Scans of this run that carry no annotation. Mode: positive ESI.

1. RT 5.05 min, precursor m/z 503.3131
MZ: 261.159 260.909 260.158 259.145 258.177 258.144 246.173 245.165 244.162 243.156 242.145 202.890 116.862
I(rel): 13 2 75 4 6 6 2 27 100 3 8 2 2

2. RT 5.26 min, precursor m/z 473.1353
MZ: 473.134 461.143 456.129 433.006 429.273 417.074 410.167 409.159 408.110 379.157 362.116 327.877 314.210 266.968 245.170 244.164 205.016 195.110
I(rel): 100 6 7 7 9 21 22 52 6 7 10 7 6 12 7 18 13 8

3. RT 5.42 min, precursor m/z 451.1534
MZ: 433.136 414.855 410.168 409.163 395.092 387.185 378.093 377.082 352.868 339.028 332.127 331.123 321.024 275.059 181.018 175.010 165.025 117.007
I(rel): 23 11 17 38 16 11 10 36 9 12 23 100 11 14 10 33 17 11

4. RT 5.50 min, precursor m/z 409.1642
MZ: 409.162 385.204 370.873 358.220 357.225 350.993 350.872 340.219 339.211 323.210 321.203 316.840 314.845 300.883 299.181 232.929 212.913 174.048
I(rel): 100 7 10 8 14 9 14 10 37 8 25 9 7 7 7 7 10 8

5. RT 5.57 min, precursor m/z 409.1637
MZ: 409.164 405.005 368.871 358.233 357.217 352.859 340.217 339.211 334.852 323.212 321.200 316.843 315.664 305.847 302.202 298.036 292.897 184.066
I(rel): 100 7 7 8 12 16 11 54 14 11 26 13 7 7 10 7 14 7

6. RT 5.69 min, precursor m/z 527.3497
MZ: 509.110 473.094 384.806 310.053 295.846 284.127 274.172 272.193 271.182 270.178 268.162 260.153 259.185 258.904 258.178 256.160 230.076 113.875
I(rel): 5 5 5 5 5 7 33 23 25 100 6 5 20 5 79 11 5 5

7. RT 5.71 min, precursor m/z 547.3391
MZ: 448.852 431.831 294.860 288.189 287.176 286.174 276.179 275.177 274.174 273.195 272.193 271.182 270.177 260.155 242.938 229.811 188.065 162.049
I(rel): 3 3 3 6 4 20 5 37 100 26 63 13 19 5 3 3 4 3

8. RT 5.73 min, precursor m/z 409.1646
MZ: 409.162 386.892 357.224 352.865 350.869 350.273 341.236 339.210 321.203 316.843 310.909 292.898 281.040 274.881 274.137 146.034 95.084 61.920
I(rel): 100 17 11 12 10 7 10 34 23 11 7 10 7 10 7 8 7 7

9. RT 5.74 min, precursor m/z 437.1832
MZ: 437.183 409.128 391.137 388.859 385.186 350.859 337.838 332.710 302.170 301.739 285.127 265.114 254.141 253.906 244.991 244.158 229.223 224.880
I(rel): 100 10 12 11 13 19 10 10 18 9 11 11 9 9 10 10 9 9

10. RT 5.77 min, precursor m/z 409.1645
MZ: 409.164 368.871 363.793 357.221 352.919 352.862 343.259 340.215 339.211 334.854 321.202 316.842 307.045 305.812 299.890 270.881 267.113 245.125
I(rel): 100 9 6 13 6 13 7 6 26 11 26 12 6 6 6 6 7 6

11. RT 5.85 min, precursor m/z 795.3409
MZ: 751.780 620.687 609.760 568.360 558.450 531.346 522.225 428.184 421.030 414.217 411.167 410.167 409.165 407.991 394.097 392.889 251.021 229.160
I(rel): 9 9 12 11 9 9 11 9 12 9 14 25 100 10 9 9 9 11

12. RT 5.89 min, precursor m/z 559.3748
MZ: 294.175 292.157 290.195 289.191 288.187 287.180 286.172 285.199 284.191 274.200 273.198 272.193 271.181 270.179
I(rel): 3 5 3 12 73 3 6 5 6 3 25 100 4 25

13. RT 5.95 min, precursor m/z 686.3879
MZ: 652.086 550.288 501.722 492.780 471.676 460.310 442.302 437.178 428.292 301.376 273.195 272.194 271.180 270.177 229.076 221.774 158.961 150.122
I(rel): 5 4 4 4 4 4 4 6 4 4 13 100 9 19 4 4 4 4

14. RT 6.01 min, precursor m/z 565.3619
MZ: 313.185 312.185 310.271 297.193 296.187 295.178 294.175 294.116 293.194 293.162 292.158 289.192 288.185 274.203 273.202 272.192 270.171 208.165
I(rel): 4 6 2 2 8 19 100 2 3 3 13 3 4 3 2 11 3 2

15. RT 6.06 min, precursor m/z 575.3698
MZ: 465.077 439.800 437.188 431.212 398.436 376.934 374.847 371.826 291.894 289.191 288.189 286.209 285.194 274.075 220.928 197.848 167.057 159.063
I(rel): 12 10 11 11 11 10 11 11 10 46 100 13 16 10 10 12 10 10

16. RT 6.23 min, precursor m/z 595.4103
MZ: 482.908 400.309 333.236 314.203 312.181 302.202 300.219 299.213 298.208 297.193 296.195 288.915 286.211 284.193 266.856 259.144 200.238 165.210
I(rel): 3 3 3 8 10 6 11 34 100 4 9 3 5 10 3 3 3 3

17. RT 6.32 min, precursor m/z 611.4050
MZ: 585.598 537.089 512.755 462.789 458.805 450.805 341.394 315.208 314.708 314.202 308.367 299.213 299.146 298.209 296.196 239.091 230.257 211.057
I(rel): 7 7 8 8 7 7 6 7 10 96 7 29 7 100 11 6 6 7

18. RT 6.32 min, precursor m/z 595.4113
MZ: 593.286 506.106 444.920 437.712 315.215 314.202 312.183 302.005 299.211 298.208 297.282 297.194 286.212 285.196 284.193 283.068 271.211 260.102
I(rel): 15 12 13 12 12 48 27 14 40 100 19 20 30 16 59 11 12 12

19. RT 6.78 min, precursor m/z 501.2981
MZ: 501.298 485.292 484.291 483.289 465.276 443.260 385.180 359.194 329.110 302.086 301.090 260.156 244.160 242.150 240.132 171.133 153.121 135.115
I(rel): 3 7 37 100 3 3 13 3 4 4 9 3 5 4 4 3 6 6

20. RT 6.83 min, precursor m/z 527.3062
MZ: 527.304 525.315 496.717 423.265 383.258 382.255 381.250 358.181 357.178 301.133 270.178 245.025 212.126 211.123 187.053 172.073 169.043 133.099
I(rel): 100 5 4 4 5 12 51 20 45 5 6 5 9 39 8 6 8 5

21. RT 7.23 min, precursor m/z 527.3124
MZ: 527.311 525.336 511.315 510.311 509.305 506.815 434.493 421.993 411.185 381.151 347.055 301.166 293.165 286.174 270.178 266.151 244.160 172.068
I(rel): 37 70 12 83 100 12 13 12 12 14 12 12 42 13 19 12 36 15

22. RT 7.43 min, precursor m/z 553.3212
MZ: 553.321 551.359 537.325 535.311 529.349 438.229 423.202 411.201 407.268 384.794 383.197 357.176 352.699 314.096 292.891 260.156 211.124 170.095
I(rel): 100 15 16 26 20 14 12 25 42 12 13 31 13 19 12 15 34 15

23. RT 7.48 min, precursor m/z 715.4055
MZ: 715.404 590.097 585.747 571.347 569.333 525.959 524.724 517.235 471.434 461.066 436.477 424.299 423.295 418.958 417.840 388.232 315.094 246.060
I(rel): 100 15 12 14 19 12 13 18 13 14 11 21 36 18 13 12 19 13

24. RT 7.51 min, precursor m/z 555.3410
MZ: 555.336 553.328 539.343 538.333 537.335 535.319 440.230 439.232 437.216 413.215 411.195 409.281 385.207 377.219 357.182 313.087 260.156 187.053
I(rel): 94 9 11 49 100 18 9 11 10 16 16 22 15 10 25 13 13 11

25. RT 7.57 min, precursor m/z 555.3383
MZ: 555.336 538.335 537.333 535.309 413.213 412.199 411.199 410.285 409.282 386.212 385.209 358.182 357.176 286.172 266.145 239.153 211.125 169.042
I(rel): 100 18 11 8 18 14 26 8 28 8 9 19 21 10 10 11 22 13

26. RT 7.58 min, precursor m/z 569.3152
MZ: 569.317 502.167 494.822 399.189 381.254 370.914 368.180 360.692 354.090 286.169 279.226 274.187 274.019 272.195 255.119 211.124 211.052 199.170
I(rel): 100 17 18 85 26 17 21 19 20 29 19 17 18 24 33 27 34 17

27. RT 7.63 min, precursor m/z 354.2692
MZ: 354.269 303.175 285.164 277.070 272.888 267.152 255.119 214.909 201.053 172.071 159.071 157.083 132.087 131.929 121.059 83.117 62.972 61.933
I(rel): 100 23 13 10 12 10 15 10 10 22 10 11 15 10 11 10 11 10

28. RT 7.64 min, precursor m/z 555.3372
MZ: 555.336 553.327 537.335 521.302 410.286 409.283 386.217 385.210 358.181 357.178 298.206 286.173 270.179 260.155 258.178 239.154 212.128 211.125
I(rel): 100 8 8 14 22 43 7 21 8 42 8 6 9 14 6 8 10 21

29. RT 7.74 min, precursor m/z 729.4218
MZ: 729.419 676.353 633.493 587.949 576.235 551.234 547.273 503.089 492.758 451.473 438.314 409.144 396.161 363.876 315.093 305.764 274.174 197.219
I(rel): 100 8 8 12 10 10 9 8 8 11 9 8 10 13 8 8 9 8

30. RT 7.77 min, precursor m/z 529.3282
MZ: 527.305 511.318 461.775 387.229 287.189 272.188 271.179 270.178 261.159 260.158 245.166 244.161 242.148 228.132 214.121 199.160 165.167 159.064
I(rel): 7 5 4 6 4 7 19 100 5 20 8 11 9 6 7 5 5 4

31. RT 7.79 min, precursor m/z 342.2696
MZ: 342.270 338.877 326.183 322.197 316.895 312.196 287.250 270.920 262.868 251.942 227.093 214.122 194.901 190.871 189.064 175.059 169.145 159.062
I(rel): 100 10 10 10 11 10 10 10 11 10 12 10 11 12 10 18 12 23

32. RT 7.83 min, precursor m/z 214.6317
MZ: 213.128 213.078 203.035 194.136 183.103 174.968 171.090 167.016 162.012 149.008 146.939 130.998 129.064 116.928 112.990 109.100 105.108 98.974
I(rel): 22 15 17 16 14 15 13 19 13 32 14 100 13 15 15 17 16 33

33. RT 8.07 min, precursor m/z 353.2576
MZ: 334.032 306.861 290.886 288.891 278.854 276.868 264.904 264.874 254.874 252.893 228.134 222.978 222.904 189.089 156.110 111.063 95.084 93.068
I(rel): 96 79 78 100 97 84 87 74 82 78 76 85 75 74 76 94 87 96

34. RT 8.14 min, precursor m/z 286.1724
MZ: 286.172 269.906 202.077 200.065 198.934 197.079 189.070 188.065 187.051 186.049 176.061 175.057 174.051 172.072 159.063 147.064 146.055 58.022
I(rel): 63 7 9 7 6 9 12 20 6 78 9 100 14 9 10 9 12 7

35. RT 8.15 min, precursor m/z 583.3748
MZ: 583.375 581.364 566.369 565.365 563.336 559.001 522.748 502.791 441.173 402.832 342.269 322.208 301.089 287.013 276.154 269.000 255.128 239.152
I(rel): 29 35 47 100 24 16 14 16 14 14 14 14 16 29 15 20 13 17

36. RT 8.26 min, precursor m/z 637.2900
MZ: 637.286 622.061 583.236 582.231 581.557 581.228 543.135 525.164 495.481 463.208 459.325 393.074 388.710 353.263 335.207 295.186 242.222 211.083
I(rel): 38 9 10 41 10 100 11 37 8 8 9 10 9 9 9 9 8 10

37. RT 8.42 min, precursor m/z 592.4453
MZ: 590.347 573.466 571.457 549.327 349.215 339.069 332.212 331.207 315.238 315.201 314.200 313.197 298.301 297.191 296.189 295.186 281.121 262.141
I(rel): 17 7 8 5 9 10 27 85 5 7 15 100 6 6 26 77 5 7

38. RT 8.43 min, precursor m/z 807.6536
MZ: 679.294 571.442 570.433 569.429 552.418 551.421 441.850 396.204 333.207 332.213 331.207 314.200 313.196 297.195 296.187 295.185 279.210 141.862
I(rel): 9 13 11 15 31 56 9 9 16 17 62 13 100 10 11 37 11 9

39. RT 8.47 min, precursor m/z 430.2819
MZ: 430.283 374.216 331.207 324.332 320.164 318.159 317.122 310.158 299.176 257.172 255.052 247.720 213.038 166.079 153.950 149.056 131.046 120.080
I(rel): 100 8 5 5 6 39 6 5 5 5 4 5 4 8 5 4 5 4

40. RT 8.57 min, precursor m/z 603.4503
MZ: 545.330 544.361 543.370 542.336 522.382 410.255 409.251 381.268 357.218 340.210 339.211 327.214 321.204 317.204 301.197 292.144 270.194 245.150
I(rel): 17 17 70 21 16 23 32 16 28 31 100 22 20 21 17 20 16 16

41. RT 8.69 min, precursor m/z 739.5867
MZ: 695.481 672.092 653.482 603.519 400.221 386.223 385.226 383.296 383.213 382.290 381.287 378.859 322.125 282.734 267.773 259.900 201.027 135.068
I(rel): 4 4 5 6 4 5 13 7 4 22 100 4 4 4 5 4 4 3

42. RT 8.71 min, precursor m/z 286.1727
MZ: 286.172 271.939 245.808 202.079 201.077 190.119 189.070 188.063 187.055 186.050 186.011 175.058 174.048 160.079 147.062 146.054 128.040 98.915
I(rel): 42 8 8 20 14 9 22 25 27 82 9 100 11 10 16 18 8 9

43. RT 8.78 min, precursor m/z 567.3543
MZ: 555.610 496.279 329.163 328.152 327.222 327.153 313.170 298.215 290.130 286.168 279.187 278.210 278.173 277.170 242.854 226.949 97.094 73.955
I(rel): 9 9 19 17 9 58 14 8 9 24 17 10 15 100 10 12 8 8

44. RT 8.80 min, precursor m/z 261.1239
MZ: 253.941 242.145 233.811 206.916 200.104 190.083 189.069 188.063 187.055 179.003 176.063 175.057 164.123 147.065 146.057 130.998 130.062 98.059
I(rel): 6 6 5 5 7 5 9 16 6 5 22 100 5 9 27 9 6 6

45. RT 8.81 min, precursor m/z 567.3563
MZ: 567.356 548.428 416.828 390.845 329.163 327.149 317.165 302.209 298.211 288.186 286.172 279.190 278.171 277.169 244.161 226.944 212.162 153.938
I(rel): 22 18 17 16 28 58 16 17 25 17 25 39 49 100 16 24 15 16

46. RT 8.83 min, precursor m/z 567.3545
MZ: 567.354 425.826 390.843 329.163 328.155 327.151 314.219 313.164 288.185 284.153 279.182 277.168 271.192 226.945 198.853 189.075 176.873 158.958
I(rel): 14 10 11 21 13 62 11 17 19 10 40 100 10 27 11 10 10 15

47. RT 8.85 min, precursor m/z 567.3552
MZ: 502.261 430.192 390.901 329.166 328.155 327.151 314.201 288.183 279.186 278.174 277.170 276.147 272.182 240.143 230.124 226.946 136.083 57.951
I(rel): 4 5 5 16 15 39 4 6 9 10 100 4 4 4 5 16 5 4

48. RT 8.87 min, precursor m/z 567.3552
MZ: 567.347 390.845 329.164 328.157 327.151 314.201 313.168 286.171 279.189 278.174 277.170 276.716 253.960 226.942 161.825 158.961 104.949 67.957
I(rel): 7 6 15 19 63 6 7 8 22 22 100 6 4 8 4 5 5 4

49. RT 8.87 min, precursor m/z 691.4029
MZ: 691.399 688.569 677.004 602.419 592.540 563.501 561.849 558.103 551.490 550.484 506.339 481.437 412.231 359.266 353.290 314.200 288.911 287.800
I(rel): 100 8 9 9 10 8 9 8 12 8 8 9 9 9 8 8 9 9

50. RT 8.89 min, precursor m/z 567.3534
MZ: 567.356 483.214 329.156 328.154 327.150 315.262 306.108 298.203 288.183 286.167 279.184 278.173 277.170 274.827 264.266 260.155 258.078 158.960
I(rel): 17 6 16 25 98 7 6 9 14 13 9 12 100 7 7 7 6 7

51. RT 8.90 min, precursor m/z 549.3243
MZ: 549.325 493.270 491.315 490.310 489.304 438.207 437.207 433.246 377.182 286.967 258.139 240.174 225.173 225.070 207.058 203.863 184.881 183.058
I(rel): 100 17 16 35 48 14 35 22 16 13 23 14 13 69 39 14 19 22

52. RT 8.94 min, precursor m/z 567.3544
MZ: 567.353 565.378 564.370 505.366 504.349 370.257 330.169 329.164 328.154 327.152 326.143 314.200 313.173 288.187 279.185 278.172 277.169 244.161
I(rel): 5 6 5 4 9 6 4 10 13 55 4 4 8 8 14 21 100 5

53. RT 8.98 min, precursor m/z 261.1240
MZ: 261.122 249.152 248.117 241.100 203.080 202.085 199.134 188.066 187.058 175.157 175.059 162.053 161.941 161.127 147.063 146.064 139.149 134.054
I(rel): 11 8 8 9 10 14 10 35 12 10 100 17 8 9 15 12 8 8

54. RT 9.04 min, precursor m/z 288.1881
MZ: 288.187 286.203 286.172 286.107 260.737 202.081 189.067 188.063 187.054 186.050 176.062 175.058 174.050 159.061 147.061 146.055 122.024 77.054
I(rel): 100 11 33 7 7 12 15 19 12 39 15 76 15 11 10 24 9 7

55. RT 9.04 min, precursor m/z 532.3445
MZ: 532.341 529.384 529.347 529.299 502.007 500.608 471.186 463.285 446.197 442.294 396.212 327.938 325.206 264.858 220.926 188.097 165.044 158.961
I(rel): 100 23 15 16 15 15 22 20 15 15 16 16 16 15 24 18 17 16

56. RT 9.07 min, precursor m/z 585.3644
MZ: 585.364 583.350 583.158 568.346 415.165 401.185 387.205 380.118 370.271 362.122 329.233 298.210 297.309 296.193 287.171 272.152 270.180 181.039
I(rel): 100 94 2 2 5 2 2 2 2 2 2 7 2 2 3 2 3 2

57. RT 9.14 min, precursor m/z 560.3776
MZ: 560.379 558.357 504.321 503.319 501.354 500.356 451.217 448.256 446.237 391.199 279.071 276.113 274.100 236.121 197.074 180.074 179.064 120.991
I(rel): 100 23 14 32 7 11 19 20 10 11 7 7 7 11 72 8 33 7

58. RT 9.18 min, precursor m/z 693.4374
MZ: 693.434 653.209 649.407 563.718 518.781 505.332 491.328 437.214 376.285 360.243 353.296 337.089 288.915 238.003 212.092 183.090 154.954 147.067
I(rel): 100 9 9 11 9 12 10 17 9 8 9 10 22 8 9 10 9 11

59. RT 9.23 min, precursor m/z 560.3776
MZ: 560.380 558.354 501.357 500.357 499.341 498.337 448.255 388.234 288.917 281.294 254.130 252.114 237.120 236.119 234.106 220.926 197.078 183.169
I(rel): 100 16 10 18 7 7 14 16 8 7 8 8 9 16 14 7 8 8

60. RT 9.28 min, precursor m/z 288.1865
MZ: 288.188 286.177 271.113 229.088 201.118 188.063 186.050 176.062 175.057 167.025 159.062 146.057 141.004 106.140 104.915 87.976 79.987 60.087
I(rel): 100 13 6 6 6 23 29 9 66 7 6 11 6 8 7 7 6 7

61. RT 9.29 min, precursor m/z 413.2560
MZ: 413.256 411.417 398.746 324.027 322.872 302.134 301.133 285.157 266.054 253.073 228.928 190.010 189.009 171.007 153.127 117.066 98.057 62.920
I(rel): 84 12 12 14 12 34 100 13 11 14 12 15 84 15 16 12 11 14

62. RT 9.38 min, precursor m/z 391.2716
MZ: 391.275 389.259 389.223 326.909 296.346 296.191 283.279 279.151 276.915 272.753 242.916 238.878 199.089 167.030 150.021 149.018 128.134 109.106
I(rel): 10 10 12 10 10 13 10 21 11 12 10 10 10 13 10 100 13 19

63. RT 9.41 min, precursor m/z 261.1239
MZ: 261.124 247.109 228.134 202.083 201.103 190.093 189.068 188.063 183.079 177.071 176.062 175.057 173.207 147.063 146.058 92.976 82.953 51.921
I(rel): 21 7 7 7 6 7 11 15 7 8 8 100 8 13 18 6 6 8

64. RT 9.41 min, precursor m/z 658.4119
MZ: 658.415 636.781 598.398 550.764 546.284 493.279 486.273 458.826 349.241 310.156 293.148 292.145 246.144 240.924 219.054 215.133 140.063 50.925
I(rel): 100 6 10 10 6 10 12 6 8 13 11 27 11 6 6 6 7 6

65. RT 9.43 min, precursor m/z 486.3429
MZ: 486.342 483.302 434.510 407.424 377.171 375.227 374.221 364.146 349.728 347.852 284.868 278.350 263.100 262.098 234.965 160.048 122.092 90.975
I(rel): 100 2 3 2 4 4 52 2 2 2 2 2 2 11 3 3 2 2

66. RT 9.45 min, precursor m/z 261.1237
MZ: 259.140 256.789 240.041 203.088 189.066 188.141 188.067 176.060 175.058 172.930 172.070 147.066 146.058 133.058 130.063 121.059 98.098 60.946
I(rel): 7 7 7 7 7 8 16 24 100 7 9 13 7 8 8 7 9 8

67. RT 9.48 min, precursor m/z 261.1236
MZ: 261.125 245.119 234.791 212.133 200.120 196.828 188.064 186.090 176.062 175.058 159.061 146.054 122.130 88.995 85.934 70.083 69.969 52.077
I(rel): 10 7 8 6 8 6 22 7 17 100 11 12 6 8 7 7 7 8

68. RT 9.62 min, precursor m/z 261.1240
MZ: 261.124 246.110 232.114 192.214 190.082 189.074 188.067 176.064 175.057 174.048 162.047 148.869 147.064 146.052 133.053 130.060 117.963 54.056
I(rel): 14 10 9 8 17 17 19 14 100 9 9 9 25 9 8 13 8 9

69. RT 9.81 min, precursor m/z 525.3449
MZ: 525.345 523.394 461.023 387.256 384.080 360.194 346.806 317.214 315.177 314.174 313.172 287.139 285.143 270.173 252.868 235.154 220.036 208.068
I(rel): 40 17 14 14 18 15 15 16 26 20 95 21 100 27 21 20 16 18

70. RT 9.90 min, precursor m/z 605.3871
MZ: 605.385 603.424 602.600 602.422 545.367 493.265 433.252 337.207 327.215 281.130 265.958 228.949 225.068 207.066 200.950 177.055 173.074 140.032
I(rel): 100 23 5 28 11 18 5 9 6 8 6 5 36 6 5 5 7 5

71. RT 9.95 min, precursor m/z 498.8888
MZ: 497.373 497.321 496.825 496.336 481.816 470.376 456.306 390.247 324.851 256.885 226.946 181.045 173.005 158.960 137.057 120.956 109.061 100.983
I(rel): 10 9 17 19 10 9 13 17 9 11 78 32 10 100 16 9 19 9

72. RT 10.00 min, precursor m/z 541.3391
MZ: 541.338 539.340 523.217 475.797 403.251 401.220 389.251 386.243 373.164 322.854 288.195 265.954 258.143 244.161 200.946 174.080 172.068 158.961
I(rel): 100 9 8 9 8 7 9 8 8 8 10 8 9 9 14 8 10 8

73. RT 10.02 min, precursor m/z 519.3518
MZ: 519.352 517.563 516.789 516.342 489.289 455.319 420.850 408.233 407.229 407.183 390.844 385.156 300.879 295.090 271.143 175.945 173.068 58.933
I(rel): 100 7 6 6 6 7 6 10 34 7 11 6 6 8 6 6 6 6

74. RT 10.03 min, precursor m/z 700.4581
MZ: 700.457 577.506 563.506 541.296 535.840 496.314 448.287 445.243 414.245 362.917 345.016 320.140 294.930 227.958 226.946 218.149 158.958 127.977
I(rel): 100 12 7 7 7 7 6 10 6 35 6 11 11 6 86 7 10 6

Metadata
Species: Pseudomonas aeruginosa
Mass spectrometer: maXis
Run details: extract: crude extract; method: maXis; strain: clinical isolate
Data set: Pseudomonas aeruginosa clinic isolates crude extraction Dataset
